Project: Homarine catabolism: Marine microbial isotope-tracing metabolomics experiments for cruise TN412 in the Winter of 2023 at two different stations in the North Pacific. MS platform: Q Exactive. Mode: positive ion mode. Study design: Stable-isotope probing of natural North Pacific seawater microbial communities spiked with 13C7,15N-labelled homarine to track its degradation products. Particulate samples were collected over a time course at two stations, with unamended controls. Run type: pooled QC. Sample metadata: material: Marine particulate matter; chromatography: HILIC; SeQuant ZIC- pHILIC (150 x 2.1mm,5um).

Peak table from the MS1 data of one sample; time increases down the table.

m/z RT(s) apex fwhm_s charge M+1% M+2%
121.101 2 2.6e5 5 - - -
107.086 2 2.3e5 6 - - -
127.112 2 2.1e5 6 - - -
93.070 2 2.0e5 6 - - -
97.102 2 1.6e5 5 - - -
169.122 2 1.3e5 6 - - -
121.029 2 1.2e5 5 - - -
159.138 2 1.2e5 5 - - -
213.077 2 1.0e5 6 - - -
215.164 2 1.0e5 6 - - -
184.043 2 8.0e4 6 - - -
159.027 2 7.2e4 6 - - -
135.044 2 6.1e4 5 - - -
163.075 2 4.0e4 6 - - -
109.102 3 2.6e5 6 - - -
136.022 3 2.5e5 6 - - -
149.023 3 2.3e5 6 - - -
145.122 3 2.1e5 6 - - -
123.117 3 1.9e5 6 - - -
111.117 3 1.5e5 6 - - -
391.284 3 1.4e5 6 - - -
149.045 3 1.3e5 5 - - -
170.027 3 8.9e4 6 - - -
71.086 3 8.4e4 5 - - -
217.025 3 5.7e4 4 - - -
169.159 3 5.2e4 3 - - -
186.022 3 5.1e4 5 - - -
213.926 3 4.9e4 6 - - -
85.102 3 4.8e4 5 - - -
153.091 4 8.6e4 5 - - -
226.053 4 6.3e4 6 - - -
171.174 4 3.7e4 5 - - -
72.045 5 2.0e5 3 - - -
199.169 5 1.1e5 6 - - -
94.066 7 3.1e5 22 - - -
97.077 7 2.3e5 6 - - -
75.056 8 1.2e5 6 - - -
812.304 9 3.1e5 9 - - -
342.887 9 3.0e5 27 - - -
645.811 9 2.6e5 12 - - -
667.794 9 2.6e5 12 - - -
895.785 9 2.5e5 5 - - -
591.358 9 2.5e5 11 - - -
739.813 9 2.5e5 13 - - -
423.157 9 2.5e5 5 - - -
781.304 9 2.5e5 6 - - -
656.802 9 2.4e5 10 - - -
706.339 9 2.3e5 6 - - -
813.775 9 2.1e5 10 - - -
292.877 9 1.7e5 17 - - -
465.852 9 1.7e5 17 - - -
637.794 9 1.7e5 12 - - -
488.840 9 1.6e5 20 - - -
834.285 9 1.1e5 7 - - -
561.829 10 3.1e5 6 - - -
398.885 10 3.0e5 26 - - -
369.135 10 2.9e5 21 - - -
383.400 10 2.8e5 8 - - -
602.348 10 2.5e5 5 - - -
740.784 10 2.3e5 9 - - -
875.775 10 2.3e5 9 - - -
790.322 10 2.1e5 5 - - -
675.840 10 1.9e5 8 - - -
404.887 10 1.9e5 8 - - -
709.784 10 1.5e5 10 - - -
123.950 10 1.2e5 6 - - -
855.766 11 1.7e5 14 - - -
128.574 11 1.2e5 25 - - -
332.869 11 1.1e5 6 - - -
603.820 12 3.2e5 18 - - -
742.757 12 3.1e5 11 - - -
382.879 12 2.6e5 22 - - -
594.804 12 2.2e5 9 - - -
729.793 12 2.2e5 14 - - -
465.887 12 2.1e5 32 - - -
751.776 12 1.7e5 10 - - -
73.078 12 1.3e5 12 - - -
509.850 13 1.3e5 6 - - -
426.869 13 1.3e5 29 - - -
80.050 14 2.0e5 34 - - -
553.814 14 2.0e5 24 - - -
213.931 14 1.6e5 10 - - -
487.868 15 2.0e5 28 1 50 -
686.832 15 1.5e5 8 - - -
272.970 15 1.1e5 6 - - -
802.820 15 1.1e5 12 - - -
698.766 15 2.9e5 18 - - -
452.172 15 2.1e5 23 - - -
354.896 15 2.0e5 14 - - -
528.888 15 1.6e5 12 - - -
625.800 15 1.5e5 17 - - -
147.959 15 1.1e5 11 - - -
286.117 15 8.5e4 8 - - -
68.050 18 1.2e5 13 - - -
382.130 18 1.5e5 28 - - -
297.922 19 2.0e5 32 - - -
169.950 19 2.0e5 65 - - -
382.082 19 8.2e4 54 - - -
298.922 20 1.2e5 6 - - -
466.887 22 1.5e5 26 - - -
675.841 22 9.4e4 15 - - -
93.041 22 8.4e4 10 - - -
319.904 24 2.2e5 42 - - -
363.088 24 1.4e5 44 - - -
185.165 24 1.2e5 26 - - -
615.814 24 1.1e5 12 - - -
407.114 25 2.2e5 27 - - -
358.881 25 1.2e5 26 - - -
793.766 25 1.0e5 15 - - -
709.784 25 8.5e4 5 - - -
509.850 26 1.1e5 13 - - -
239.139 26 9.9e4 8 - - -
316.188 26 7.5e4 33 - - -
110.097 26 5.0e4 6 - - -
106.972 27 9.3e4 25 - - -
320.905 28 1.6e5 29 - - -
292.908 28 1.3e5 68 - - -
178.123 28 9.0e4 24 - - -
108.081 28 8.7e4 27 - - -
130.159 28 7.6e4 12 - - -
644.340 29 1.3e5 9 - - -
381.905 29 1.3e5 31 - - -
593.832 29 1.2e5 24 - - -
517.866 29 1.1e5 11 - - -
802.819 29 1.0e5 5 - - -
625.791 29 9.6e4 15 - - -
60.064 29 9.2e4 25 - - -
656.833 29 8.7e4 10 - - -
427.141 29 6.8e4 15 - - -
885.294 29 1.2e5 19 - - -
73.078 30 7.1e4 13 - - -
257.153 30 6.7e4 6 - - -
403.886 31 1.7e5 35 - - -
823.795 31 1.2e5 9 - - -
298.923 31 1.0e5 30 - - -
602.348 31 7.0e4 5 - - -
104.009 33 8.6e4 36 - - -
170.950 34 1.8e5 38 - - -
87.056 34 5.4e4 15 - - -
340.268 34 5.4e4 5 - - -
209.973 36 1.3e5 46 - - -
112.087 37 2.2e5 40 - - -
60.045 37 7.5e4 16 - - -
256.059 37 5.4e4 7 - - -
696.851 39 5.3e4 7 - - -
169.980 40 2.9e5 55 - - -
110.072 40 1.0e5 10 - - -
73.065 40 8.2e4 19 - - -
583.811 40 7.6e4 7 - - -
257.153 40 7.0e4 40 - - -
116.017 40 6.0e4 6 - - -
603.821 41 8.9e4 6 - - -
95.025 42 1.1e5 62 - - -
645.811 42 9.0e4 8 - - -
466.888 42 7.4e4 16 - - -
781.304 42 6.5e4 7 - - -
99.100 42 5.3e4 5 - - -
232.119 43 7.4e4 7 - - -
519.838 43 8.4e4 15 - - -
572.851 43 7.5e4 14 - - -
425.859 43 5.4e4 10 - - -
854.294 44 8.9e4 7 - - -
212.074 44 8.0e4 30 - - -
550.869 44 6.6e4 10 - - -
358.904 44 5.2e4 5 - - -
612.867 44 5.1e4 8 - - -
339.264 45 3.0e5 56 1 23 -
89.108 45 8.1e4 21 - - -
213.931 46 7.2e4 10 - - -
332.869 46 7.1e4 16 - - -
294.874 46 5.7e4 7 - - -
801.313 47 8.0e4 11 - - -
128.877 48 7.2e4 5 - - -
465.853 48 5.0e4 9 - - -
88.113 49 9.6e4 80 - - -
435.182 50 8.2e4 22 - - -
180.159 50 6.6e4 10 - - -
95.050 50 5.9e4 9 - - -
108.081 50 5.0e4 7 - - -
740.785 52 6.7e4 6 - - -
339.346 52 5.6e4 6 - - -
826.739 53 6.6e4 12 - - -
144.927 53 5.2e4 8 - - -
428.275 54 1.6e5 30 - - -
362.093 54 1.3e5 27 - - -
297.913 54 5.7e4 15 - - -
885.795 54 5.6e4 6 - - -
258.054 54 5.0e4 6 - - -
149.117 54 9.3e4 15 - - -
241.059 54 5.1e4 6 - - -
354.099 55 1.4e5 60 - - -
831.812 55 9.1e4 10 - - -
147.959 55 8.2e4 19 - - -
252.025 55 7.3e4 53 - - -
94.546 55 6.7e4 9 - - -
452.172 55 5.6e4 20 - - -
873.803 55 5.3e4 6 - - -
213.931 55 5.2e4 16 - - -
82.066 56 4.3e4 8 - - -
230.248 57 5.9e4 24 - - -
